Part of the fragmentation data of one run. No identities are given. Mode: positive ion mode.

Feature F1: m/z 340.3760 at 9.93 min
{102.0907(100.0); 109.1036(24.7); 114.0945(22.3); 116.1079(21.1); 129.1095(25.9); 156.1337(20.6); 172.1668(22.3); 201.2030(23.9); 210.1705(21.5); 228.2289(23.1)}

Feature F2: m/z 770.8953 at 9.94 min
{158.9680(8.8); 226.9514(100.0); 293.1662(7.8); 294.9415(26.7); 333.2813(7.7); 362.9247(59.4); 363.9317(8.8); 409.2546(10.4); 430.9206(14.5); 453.1414(8.3)}

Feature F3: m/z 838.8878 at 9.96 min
{199.1050(19.7); 226.9515(100.0); 265.9709(18.3); 294.9377(21.8); 362.9254(70.6); 430.9132(85.2); 431.9206(15.4); 466.5299(19.4); 498.9036(50.4); 774.5837(16.2)}

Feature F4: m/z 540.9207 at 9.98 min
{135.0034(13.5); 158.9637(10.4); 200.9511(100.0); 226.9530(15.5); 265.9600(12.9); 268.9324(10.0); 283.2800(9.0); 295.9359(11.4); 320.8641(10.8); 538.3210(9.6)}

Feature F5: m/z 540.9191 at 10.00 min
{130.9886(13.3); 153.0553(21.1); 184.8920(14.7); 197.1164(14.5); 199.9964(14.0); 200.9517(100.0); 226.9522(13.0); 260.0899(15.6); 355.1483(13.0); 538.8487(15.9)}

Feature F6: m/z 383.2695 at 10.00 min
{91.9431(19.0); 130.9665(19.9); 242.1014(18.5); 245.1346(16.7); 259.1461(41.1); 315.2123(100.0); 316.2153(17.4); 317.2091(58.1); 342.2190(21.9); 344.2208(19.5)}

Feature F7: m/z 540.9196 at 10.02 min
{111.0076(15.3); 158.9666(17.4); 200.9512(100.0); 201.9608(14.5); 226.9523(16.1); 242.8916(14.2); 252.0803(16.6); 311.2127(13.7); 434.8996(14.5); 521.5807(16.9)}

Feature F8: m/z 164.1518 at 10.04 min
{107.0839(6.8); 119.0707(7.4); 120.0781(19.5); 121.0882(15.4); 134.0957(79.4); 135.1036(100.0); 135.1298(9.2); 136.1064(14.7); 148.1108(19.0); 149.1185(24.8)}

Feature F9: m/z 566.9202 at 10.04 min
{158.9624(59.5); 163.9401(6.7); 226.9505(100.0); 227.9563(14.8); 228.9614(7.7); 231.9355(7.0); 362.9238(8.4); 366.9230(6.7); 371.1552(6.6); 404.8731(6.6)}

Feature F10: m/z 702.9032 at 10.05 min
{158.9635(16.7); 203.1495(6.7); 226.9509(100.0); 235.1838(6.8); 294.9367(16.4); 362.9276(31.6); 430.9167(9.6); 665.7832(6.7); 671.5367(7.1); 700.4564(11.6)}

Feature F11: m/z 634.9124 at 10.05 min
{114.9184(4.9); 123.0427(5.0); 125.0153(4.5); 135.0026(4.4); 158.9617(17.0); 226.9516(100.0); 294.9379(13.6); 362.9318(14.6); 430.9159(8.2); 631.5620(5.1)}

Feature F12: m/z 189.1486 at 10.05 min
{103.0471(9.9); 106.0669(9.7); 119.0751(11.9); 134.0961(100.0); 135.1023(15.7); 145.0762(10.9); 148.1074(20.4); 149.1188(46.0); 173.1136(11.5); 174.1179(10.3)}

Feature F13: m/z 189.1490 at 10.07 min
{120.0829(26.1); 121.0817(15.4); 134.0962(100.0); 135.1001(16.7); 136.1056(14.4); 148.1103(22.6); 149.1192(67.7); 150.1274(13.3); 151.1239(14.4); 173.1217(15.1)}

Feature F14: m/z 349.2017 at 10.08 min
{191.9676(92.5); 193.0721(77.6); 218.0418(100.0); 227.0370(82.0); 347.1902(74.6); 347.3459(32.8)}

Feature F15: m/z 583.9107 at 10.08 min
{90.9801(22.4); 129.9840(20.7); 158.9658(50.5); 174.9395(21.7); 200.9520(20.1); 200.9830(21.4); 226.9490(100.0); 242.9427(20.4); 243.9423(37.8); 255.2251(20.1)}

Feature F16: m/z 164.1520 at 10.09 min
{104.0501(9.0); 107.0886(8.1); 120.0797(26.6); 121.0866(12.5); 122.0987(13.6); 134.0961(85.6); 135.1039(100.0); 136.1066(11.9); 148.1090(11.1); 149.1192(22.9)}

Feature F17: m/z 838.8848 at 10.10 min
{158.9612(39.6); 226.9487(70.8); 294.9386(20.8); 362.9261(100.0); 430.9189(84.0); 431.9195(28.0); 447.9218(21.4); 498.9017(32.1); 514.8824(22.0); 634.8640(26.4)}

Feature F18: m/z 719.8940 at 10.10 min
{158.9625(19.6); 226.9510(100.0); 242.9306(17.0); 276.1353(13.6); 310.9289(14.6); 336.9343(15.6); 362.9231(17.4); 378.9155(21.7); 379.9211(17.6); 423.2600(13.6)}

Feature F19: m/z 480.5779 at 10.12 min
{125.1336(56.7); 203.1501(51.0); 242.2877(100.0); 284.2965(62.5); 297.9600(51.9); 319.2164(49.0); 321.2321(46.1); 420.8549(53.9); 445.3887(54.8); 478.5404(48.1)}

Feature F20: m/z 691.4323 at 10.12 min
{147.9989(27.8); 159.9719(23.5); 200.9512(59.1); 218.9158(23.5); 226.9496(100.0); 308.9670(23.9); 310.9747(23.9); 379.9225(27.4); 620.2864(24.8); 689.0209(27.8)}

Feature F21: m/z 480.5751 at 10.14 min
{158.9582(62.2); 182.0882(63.5); 222.1483(64.9); 226.2187(64.9); 226.9497(64.9); 230.9185(68.9); 242.2995(83.8); 309.1728(77.0); 339.1965(100.0); 474.7921(68.9)}

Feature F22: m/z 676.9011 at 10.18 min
{123.0387(13.8); 200.9532(100.0); 201.9544(17.2); 226.9564(41.6); 336.9269(55.2); 362.9210(15.3); 388.8344(14.5); 404.9082(18.2); 579.8961(14.5); 582.8904(17.2)}

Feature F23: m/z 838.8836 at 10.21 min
{158.9600(24.9); 226.9508(77.1); 294.9395(24.0); 362.9281(82.5); 364.9503(14.1); 405.9303(14.6); 430.9167(100.0); 496.8210(14.3); 498.8929(39.5); 566.8839(16.9)}

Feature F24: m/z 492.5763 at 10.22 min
{158.9608(100.0); 200.8608(66.3); 223.0949(60.2); 242.2803(62.6); 243.2850(84.3); 265.9569(54.2); 268.3054(83.1); 289.7878(61.5); 393.3032(53.0); 403.3681(63.9)}

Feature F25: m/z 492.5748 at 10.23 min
{129.9876(76.1); 208.9448(70.5); 226.9512(100.0); 312.0754(67.0); 319.1897(70.5); 336.7982(75.0); 348.8882(76.1); 357.1669(64.8); 365.2003(70.5); 490.3222(73.9)}

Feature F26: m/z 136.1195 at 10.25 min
{91.0580(4.6); 92.0631(4.9); 94.0643(5.3); 106.0654(20.2); 107.0696(4.4); 120.0802(40.5); 121.0877(100.0); 122.0932(7.2); 132.0771(6.4); 134.0958(24.0)}

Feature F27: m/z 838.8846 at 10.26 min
{158.9617(29.0); 226.9503(65.4); 227.9640(12.3); 255.9813(13.9); 294.9355(20.4); 362.9225(100.0); 363.9293(11.6); 394.3065(11.6); 430.9118(74.0); 498.8994(29.9)}

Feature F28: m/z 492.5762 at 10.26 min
{158.9659(100.0); 218.9175(78.7); 226.9515(91.8); 230.9270(73.8); 243.2789(39.3); 284.9299(51.6); 288.9415(58.2); 375.6967(59.8); 425.2904(41.8); 490.2996(46.7)}

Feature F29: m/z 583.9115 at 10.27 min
{96.0427(19.5); 158.9674(32.2); 226.9507(100.0); 243.9449(52.6); 267.1300(18.9); 292.9029(22.0); 333.8873(21.7); 381.2972(30.6); 477.2487(20.7); 583.9037(22.6)}

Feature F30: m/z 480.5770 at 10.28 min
{158.9624(67.6); 221.2300(55.9); 232.9313(66.7); 242.2906(100.0); 243.2953(54.9); 256.2975(54.0); 262.1710(45.9); 270.3166(87.4); 404.4497(46.8); 441.7586(46.8)}

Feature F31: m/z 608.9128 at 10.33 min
{158.9608(24.7); 200.9508(100.0); 201.9570(24.9); 226.9511(36.3); 253.8748(13.2); 265.9736(14.6); 270.9782(27.2); 336.9305(48.7); 339.0459(12.7); 350.1919(15.0)}

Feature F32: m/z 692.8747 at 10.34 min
{158.9645(23.1); 200.9545(25.5); 216.9219(64.0); 218.9178(18.0); 226.9513(100.0); 227.9549(18.8); 336.9232(61.8); 362.9245(15.6); 451.2403(18.3); 489.8731(16.4)}

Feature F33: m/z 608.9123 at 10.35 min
{103.0150(15.4); 158.9626(15.5); 200.9522(100.0); 226.9500(27.7); 265.9537(16.4); 268.9655(12.0); 336.9315(18.8); 338.9260(10.9); 404.9120(11.2); 435.2284(10.9)}

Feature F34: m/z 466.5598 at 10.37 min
{124.1188(69.4); 135.0105(82.3); 226.9552(100.0); 230.0618(93.5); 242.2873(80.6); 245.2935(82.3); 263.1205(72.6); 263.8538(75.8); 335.1750(85.5); 448.3186(72.6)}

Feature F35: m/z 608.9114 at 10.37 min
{132.9832(10.1); 158.9650(14.0); 165.1283(9.1); 200.9531(100.0); 226.9511(12.7); 269.9435(9.2); 295.1166(9.1); 362.8161(11.7); 436.2148(10.7); 606.4078(11.5)}

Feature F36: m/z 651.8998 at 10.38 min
{200.9536(63.5); 226.9511(100.0); 227.9549(16.9); 243.9474(31.0); 279.9787(21.2); 305.1599(17.2); 310.9286(17.2); 362.9300(20.9); 380.9449(19.9); 582.3929(18.4)}

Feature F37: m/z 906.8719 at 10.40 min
{226.9534(88.7); 294.9425(25.4); 362.9361(34.5); 430.9162(100.0); 498.9042(67.1); 499.9078(22.4); 566.8682(14.3); 566.8987(31.3); 634.8944(17.2); 639.9120(14.5)}

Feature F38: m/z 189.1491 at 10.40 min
{107.0869(13.8); 134.0973(100.0); 135.1042(25.5); 149.1174(39.7); 150.1225(23.1); 159.0962(24.5); 171.0890(14.0); 172.1161(16.4); 173.1150(25.2); 174.1171(37.4)}

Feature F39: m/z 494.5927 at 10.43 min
{137.0575(28.6); 147.0055(26.0); 158.9671(39.1); 200.9521(27.1); 211.1182(26.0); 215.2532(35.9); 242.2867(48.4); 366.2345(31.2); 492.2915(29.7); 492.5474(100.0)}

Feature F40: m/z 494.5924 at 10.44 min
{158.9621(20.1); 226.9504(18.9); 226.9560(18.5); 242.2789(24.1); 270.3091(22.5); 338.2417(24.1); 357.1361(18.9); 381.2469(19.7); 397.2267(19.3); 492.5534(100.0)}

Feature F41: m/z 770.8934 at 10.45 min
{158.9626(12.6); 200.9566(7.5); 226.9528(100.0); 265.9623(12.7); 294.9379(25.8); 298.9196(7.8); 362.9283(44.1); 430.9142(26.5); 498.9023(10.5); 702.7925(8.2)}

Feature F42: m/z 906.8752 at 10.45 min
{226.9539(53.2); 227.9499(14.0); 294.9377(21.9); 362.9235(47.4); 430.9138(100.0); 431.9251(27.7); 498.9033(64.5); 566.8889(27.9); 634.8831(23.6); 737.7803(15.5)}

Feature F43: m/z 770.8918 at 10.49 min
{158.9615(12.4); 200.9460(9.7); 226.9512(100.0); 294.9424(18.7); 345.0052(9.7); 362.9270(52.4); 363.9233(17.5); 430.9138(36.2); 498.9065(13.9); 499.3817(10.3)}

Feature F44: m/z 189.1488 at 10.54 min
{91.0542(12.2); 134.0951(100.0); 134.1279(15.8); 140.0486(12.8); 148.1134(17.4); 149.1185(25.6); 150.1201(24.7); 158.0795(11.4); 159.1046(18.9); 171.0828(10.3)}

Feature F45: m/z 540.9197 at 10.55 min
{129.9879(11.1); 132.9927(14.6); 134.9971(10.2); 158.9628(18.8); 196.0256(14.8); 200.9517(100.0); 201.9604(10.9); 221.1179(10.4); 465.2447(10.2); 539.3984(10.8)}

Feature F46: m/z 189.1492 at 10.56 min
{69.0993(13.3); 106.9175(11.7); 121.0883(14.9); 134.0947(100.0); 148.1099(29.8); 149.1169(39.8); 150.1236(13.5); 159.1046(16.0); 173.1117(13.3); 174.1138(19.8)}

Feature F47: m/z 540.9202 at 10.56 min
{135.0043(35.6); 200.9517(100.0); 226.9562(32.5); 230.9279(13.6); 243.9424(26.4); 265.9710(14.7); 272.0948(15.7); 347.1975(17.0); 355.8504(13.9); 471.3257(14.9)}

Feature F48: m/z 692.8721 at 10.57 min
{135.0041(41.9); 200.9522(52.0); 216.9262(35.2); 226.9502(100.0); 262.1452(19.8); 294.9395(23.8); 336.9192(24.2); 352.8997(53.7); 494.5563(26.5); 690.1860(20.1)}

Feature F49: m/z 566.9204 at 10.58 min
{158.9651(45.8); 217.1199(5.3); 226.9520(100.0); 227.9532(7.3); 282.2798(11.3); 294.9376(9.2); 299.0807(4.3); 299.3115(4.2); 545.3727(4.2); 564.2919(4.1)}

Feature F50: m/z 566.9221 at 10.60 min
{137.0547(4.9); 158.9627(23.1); 208.9375(5.0); 219.0890(5.6); 226.9494(100.0); 294.9418(11.4); 300.3166(5.5); 379.1971(4.5); 423.3158(5.0); 525.2648(4.6)}

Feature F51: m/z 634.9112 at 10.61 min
{158.9614(26.6); 159.9677(7.3); 209.0756(5.3); 226.9513(100.0); 227.9534(5.7); 247.9238(4.9); 294.9383(11.3); 303.8839(4.6); 362.9287(20.7); 363.9334(5.4)}

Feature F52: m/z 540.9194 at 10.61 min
{90.9838(19.4); 123.0474(15.9); 129.9862(16.2); 135.0037(30.9); 200.9522(100.0); 200.9800(19.7); 201.1098(20.6); 471.3600(21.5); 520.6636(18.8); 538.5878(15.9)}

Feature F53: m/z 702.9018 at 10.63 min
{158.9636(14.8); 226.9509(100.0); 227.9527(12.4); 244.9687(5.1); 294.9452(11.6); 362.9295(37.5); 363.9342(7.0); 430.9144(10.7); 431.9166(6.2); 494.5858(7.0)}

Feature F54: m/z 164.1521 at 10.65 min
{120.0810(26.9); 133.1025(6.3); 134.0968(100.0); 135.1039(98.9); 136.1087(15.5); 137.1230(6.0); 147.1021(5.6); 148.1117(15.2); 149.1178(14.8); 150.1258(9.3)}

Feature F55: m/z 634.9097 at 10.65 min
{90.9767(6.4); 158.9647(29.8); 216.9215(6.1); 226.9523(100.0); 227.9565(7.3); 277.1121(6.3); 294.9462(8.8); 362.9279(17.2); 415.2816(5.8); 426.8548(7.2)}

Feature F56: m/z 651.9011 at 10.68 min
{107.9676(13.5); 129.9864(14.0); 158.9707(21.9); 226.9535(100.0); 242.9290(15.2); 243.9384(41.6); 365.1538(15.4); 388.1715(14.5); 404.9187(22.1); 649.9213(14.3)}

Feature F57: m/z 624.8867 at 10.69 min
{158.9650(55.0); 162.9357(22.7); 200.9521(54.2); 202.9546(23.5); 216.9229(50.0); 226.9547(100.0); 338.9593(25.2); 354.3320(25.2); 366.9149(30.2); 395.8948(23.5)}

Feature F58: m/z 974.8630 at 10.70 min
{158.9659(28.9); 226.9522(100.0); 294.9404(35.4); 362.9303(62.9); 430.9173(67.0); 498.8990(69.1); 566.8915(29.6); 634.8536(52.6); 634.8902(36.4); 702.8566(21.7)}

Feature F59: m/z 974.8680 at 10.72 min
{226.9504(100.0); 362.9256(42.8); 430.9167(60.8); 431.9119(24.5); 498.8972(31.8); 537.9326(16.4); 563.9974(13.6); 566.8859(23.0); 778.8155(13.9); 821.7803(12.4)}

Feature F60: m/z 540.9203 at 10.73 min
{117.0898(13.7); 135.0072(12.5); 200.9513(100.0); 226.9535(19.0); 243.9501(13.1); 270.9627(12.7); 298.9148(14.6); 305.1543(12.3); 520.4945(12.5); 538.5878(16.5)}

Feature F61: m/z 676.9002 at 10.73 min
{200.9539(46.6); 207.1029(18.4); 226.9539(64.1); 294.9402(28.1); 336.9293(85.0); 362.9286(18.4); 404.9147(100.0); 430.9174(24.7); 472.9038(50.3); 582.8883(25.0)}

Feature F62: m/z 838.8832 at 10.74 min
{158.9626(13.9); 226.9525(56.4); 228.9511(6.5); 294.9404(10.0); 362.9284(51.4); 363.9257(8.3); 430.9136(100.0); 498.9036(34.2); 566.9037(9.7); 760.8000(6.6)}

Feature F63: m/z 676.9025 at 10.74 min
{129.9862(14.5); 226.9496(19.9); 265.9596(14.7); 270.9783(45.9); 336.9237(100.0); 353.0999(14.7); 404.9127(48.4); 406.9324(16.7); 469.9215(24.8); 472.9019(37.1)}

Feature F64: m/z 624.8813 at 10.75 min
{158.9620(29.6); 200.9517(40.4); 216.9210(28.4); 218.9228(25.0); 226.9481(100.0); 303.0137(17.3); 353.0962(19.8); 393.2928(19.1); 395.3083(17.9); 489.0569(21.0)}

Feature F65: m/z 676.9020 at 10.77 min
{158.9666(41.7); 200.9510(100.0); 226.9520(34.7); 336.9216(56.5); 357.1659(26.0); 404.9156(54.1); 429.2746(22.8); 472.9032(61.4); 498.9259(23.2); 576.3741(28.1)}

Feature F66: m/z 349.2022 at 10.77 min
{211.2021(72.0); 261.2054(50.0); 263.1259(55.9); 263.1643(100.0); 347.2164(58.8); 347.3462(89.7)}

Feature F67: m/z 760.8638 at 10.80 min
{158.9588(25.5); 226.9518(100.0); 270.9829(26.8); 336.9264(23.8); 352.9023(32.8); 362.9212(34.8); 420.8845(33.4); 430.9221(27.5); 494.5589(45.4); 495.5660(24.2)}

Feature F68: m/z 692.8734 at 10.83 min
{216.9213(27.1); 218.9237(22.6); 226.9512(100.0); 253.0427(19.6); 324.9171(25.9); 336.9225(23.5); 362.9277(22.6); 363.9153(19.0); 420.8941(31.5); 494.5734(40.2)}

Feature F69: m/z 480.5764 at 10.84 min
{123.1097(81.3); 226.9590(71.9); 246.8855(70.3); 251.0715(100.0); 280.1283(78.2); 329.1573(79.7); 337.2037(100.0); 356.3850(90.6); 365.1814(68.8); 416.8809(82.8)}

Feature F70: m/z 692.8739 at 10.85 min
{158.9686(47.9); 216.9244(41.9); 226.9520(100.0); 227.9586(27.4); 284.9164(18.3); 352.9027(19.1); 362.9215(23.4); 472.9058(15.9); 494.5667(23.9); 587.8564(16.7)}

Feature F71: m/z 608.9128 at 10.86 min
{135.0053(9.3); 158.9651(13.5); 200.9511(100.0); 226.9487(33.9); 265.9642(23.9); 266.9704(14.3); 270.9807(14.4); 325.0241(9.1); 385.1343(9.9); 489.8409(8.8)}

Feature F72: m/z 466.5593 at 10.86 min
{161.0181(54.3); 165.0483(46.7); 205.0806(46.7); 209.1074(44.7); 226.9492(100.0); 240.9141(46.7); 244.2991(79.1); 270.3119(57.1); 330.2113(54.3); 411.0646(56.2)}

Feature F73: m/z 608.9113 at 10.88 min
{158.9634(10.9); 200.9528(100.0); 201.9524(11.6); 202.9575(9.0); 226.9497(13.0); 244.9749(10.1); 266.9623(11.8); 336.9232(10.5); 354.8867(9.0); 411.1984(8.9)}

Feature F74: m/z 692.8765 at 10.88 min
{158.9628(33.7); 200.9532(32.7); 216.9267(37.0); 226.9520(100.0); 352.8953(20.0); 366.8951(20.3); 430.9185(21.3); 494.5691(25.7); 502.8839(20.3); 560.3240(21.3)}

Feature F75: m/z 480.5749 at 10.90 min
{168.0716(77.2); 228.2745(100.0); 230.9222(89.4); 237.1514(71.9); 266.1013(78.9); 298.9230(84.2); 343.1751(78.9); 343.2304(73.7); 365.1578(87.7); 414.3158(80.7)}

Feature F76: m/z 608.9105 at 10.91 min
{129.9884(18.8); 135.0032(20.6); 200.9524(100.0); 226.9516(44.0); 265.9632(47.1); 336.9269(98.1); 339.0501(18.2); 404.9129(33.2); 544.7402(17.8); 575.8380(22.8)}

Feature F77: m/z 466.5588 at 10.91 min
{129.9838(73.9); 135.0051(84.6); 142.9437(80.0); 197.9836(69.2); 226.9481(100.0); 237.1109(89.3); 330.3086(64.6); 428.2270(56.9); 448.4594(67.7); 462.2313(75.4)}

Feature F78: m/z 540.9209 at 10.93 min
{135.0009(14.8); 147.0652(15.1); 158.9635(34.1); 197.9783(18.0); 200.9514(100.0); 226.9481(52.9); 294.9296(13.3); 336.9201(13.3); 346.8810(15.4); 454.2591(13.5)}

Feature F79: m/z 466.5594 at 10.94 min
{129.9864(100.0); 151.0646(40.8); 158.9662(45.8); 177.0157(52.5); 179.0232(52.5); 209.0835(48.3); 221.1167(46.7); 240.0921(48.3); 242.2810(49.2); 397.0420(45.0)}

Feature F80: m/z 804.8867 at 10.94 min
{106.9520(15.8); 226.9505(100.0); 258.9927(14.7); 265.9668(15.5); 362.9184(30.2); 598.8369(22.7); 635.8848(14.7); 671.4276(14.4); 702.8481(24.4); 770.8448(14.1)}

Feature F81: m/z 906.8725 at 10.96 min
{226.9511(75.3); 362.9279(51.9); 363.9379(19.6); 364.9410(17.1); 430.9136(100.0); 431.9145(24.4); 495.5681(20.5); 498.9008(19.8); 566.8800(21.9); 634.8753(15.0)}

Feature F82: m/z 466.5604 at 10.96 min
{147.0848(75.8); 158.9663(62.6); 197.9750(94.5); 226.9461(63.7); 236.1402(80.2); 242.2861(100.0); 291.1587(64.8); 296.1584(50.6); 307.2195(54.9); 353.2714(50.6)}

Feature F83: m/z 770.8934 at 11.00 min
{158.9697(7.6); 212.0907(7.8); 226.9525(100.0); 228.9486(11.2); 294.9398(18.2); 362.9273(62.8); 363.9253(9.9); 430.9177(28.3); 498.8914(9.4); 640.6180(7.6)}

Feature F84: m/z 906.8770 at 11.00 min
{158.9621(20.3); 226.9501(83.1); 294.9369(46.4); 362.9287(84.1); 365.8647(16.9); 430.9159(100.0); 498.9023(49.1); 566.8865(32.0); 567.8884(27.3); 634.8817(27.8)}

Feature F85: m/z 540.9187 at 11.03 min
{132.9864(15.3); 135.0033(18.2); 158.9620(60.0); 198.9769(15.9); 200.9526(100.0); 218.9161(16.5); 226.9512(26.4); 228.9579(15.1); 255.1209(16.5); 265.9605(29.0)}

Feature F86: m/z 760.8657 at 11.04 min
{226.9522(100.0); 336.9221(31.6); 362.9337(23.5); 420.8781(25.2); 430.9178(45.9); 490.8753(23.8); 494.5745(25.5); 498.9047(25.9); 610.9407(23.1); 692.8426(26.9)}

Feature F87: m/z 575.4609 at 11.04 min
{158.9570(30.5); 216.9271(34.8); 263.1621(32.6); 269.0577(26.2); 271.0593(27.3); 371.1689(28.9); 408.8877(36.9); 437.8660(34.2); 463.3097(100.0); 572.5593(30.0)}

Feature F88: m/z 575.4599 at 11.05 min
{200.9593(40.6); 226.9492(100.0); 252.9723(43.5); 298.1245(30.6); 373.1253(31.8); 378.9198(30.6); 421.2912(30.6); 464.2988(36.5); 476.8936(37.7); 573.3573(31.2)}

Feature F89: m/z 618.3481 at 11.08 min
{315.0522(15.4); 317.0527(15.8); 333.0647(51.5); 334.0714(13.3); 335.0644(17.4); 521.2233(100.0); 522.2292(38.5); 523.2235(79.7); 524.2253(16.9); 577.2781(14.4)}

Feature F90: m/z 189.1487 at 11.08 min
{108.9016(14.1); 117.0529(12.1); 133.1679(13.4); 134.0967(100.0); 135.0989(20.7); 145.0830(11.9); 148.1119(13.9); 149.1188(43.2); 160.1145(12.4); 175.1221(11.1)}

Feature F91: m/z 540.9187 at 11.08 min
{135.0041(11.9); 158.9634(12.6); 200.1815(12.4); 200.9495(100.0); 266.9541(13.4); 270.9864(16.3); 310.9239(16.1); 358.6661(11.9); 362.2708(12.9); 407.1097(12.4)}

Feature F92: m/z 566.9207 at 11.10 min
{158.9626(50.3); 159.9654(3.7); 175.0587(3.7); 226.9505(100.0); 227.9509(4.2); 230.9294(3.2); 252.8697(3.9); 335.0730(4.2); 362.9232(10.1); 495.2350(4.0)}

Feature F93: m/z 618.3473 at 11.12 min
{226.9513(20.7); 315.0528(22.3); 333.0631(34.8); 334.0792(18.7); 335.0651(13.3); 521.2249(100.0); 522.2203(46.2); 523.2159(28.8); 524.2224(11.9); 577.2779(11.7)}

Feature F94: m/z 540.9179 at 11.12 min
{129.9845(16.9); 132.9841(20.4); 135.0030(20.4); 158.9591(11.0); 195.0589(11.2); 200.9507(100.0); 201.9555(14.2); 226.9528(13.8); 230.9206(11.8); 539.3400(11.2)}

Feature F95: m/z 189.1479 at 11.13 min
{108.0807(33.0); 118.9662(15.8); 120.0802(11.9); 134.0952(100.0); 135.0970(14.2); 147.0964(15.8); 149.1182(56.7); 159.0987(12.4); 173.1052(15.3); 174.1233(17.2)}

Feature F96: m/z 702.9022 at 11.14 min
{150.1275(3.8); 158.9635(13.2); 226.9514(100.0); 228.9694(4.0); 294.9377(8.7); 362.9260(29.2); 430.9102(9.0); 433.0267(4.0); 489.2688(4.7); 496.5903(3.9)}

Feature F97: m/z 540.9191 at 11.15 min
{129.9862(24.4); 135.0022(11.9); 158.9639(12.8); 200.9547(100.0); 226.9547(14.1); 263.1356(13.6); 266.9621(12.8); 447.1672(11.9); 538.3592(20.8); 539.3400(14.8)}

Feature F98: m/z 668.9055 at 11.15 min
{158.9650(18.6); 226.9528(100.0); 243.9454(34.9); 294.9366(18.6); 379.9110(17.6); 430.9080(19.6); 465.2192(25.0); 498.8971(36.5); 519.8699(19.6); 566.8930(21.8)}

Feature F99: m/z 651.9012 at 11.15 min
{107.9676(37.3); 158.9657(28.6); 226.9513(100.0); 242.9223(26.0); 243.9413(46.1); 244.9405(19.5); 300.9321(22.7); 362.9171(33.8); 379.9088(22.1); 650.3726(19.8)}

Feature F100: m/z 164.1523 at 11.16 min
{115.0577(5.8); 119.0778(12.6); 120.0812(21.8); 121.0882(6.2); 134.0958(68.8); 135.1044(100.0); 136.1084(20.9); 146.0950(11.0); 148.1117(15.5); 149.1194(15.8)}

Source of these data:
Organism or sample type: Acropora yongei
MS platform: maXis
Study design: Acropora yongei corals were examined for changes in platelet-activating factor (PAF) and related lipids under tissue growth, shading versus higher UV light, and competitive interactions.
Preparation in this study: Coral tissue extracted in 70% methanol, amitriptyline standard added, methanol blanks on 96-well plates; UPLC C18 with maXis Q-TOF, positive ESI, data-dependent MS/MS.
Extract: 70% methanol
Method: C18 UPLC, positive ESI, maXis Q-TOF
Material: coral tissue extract
Dataset: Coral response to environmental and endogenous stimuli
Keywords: coral, bleaching, growth, ontogeny
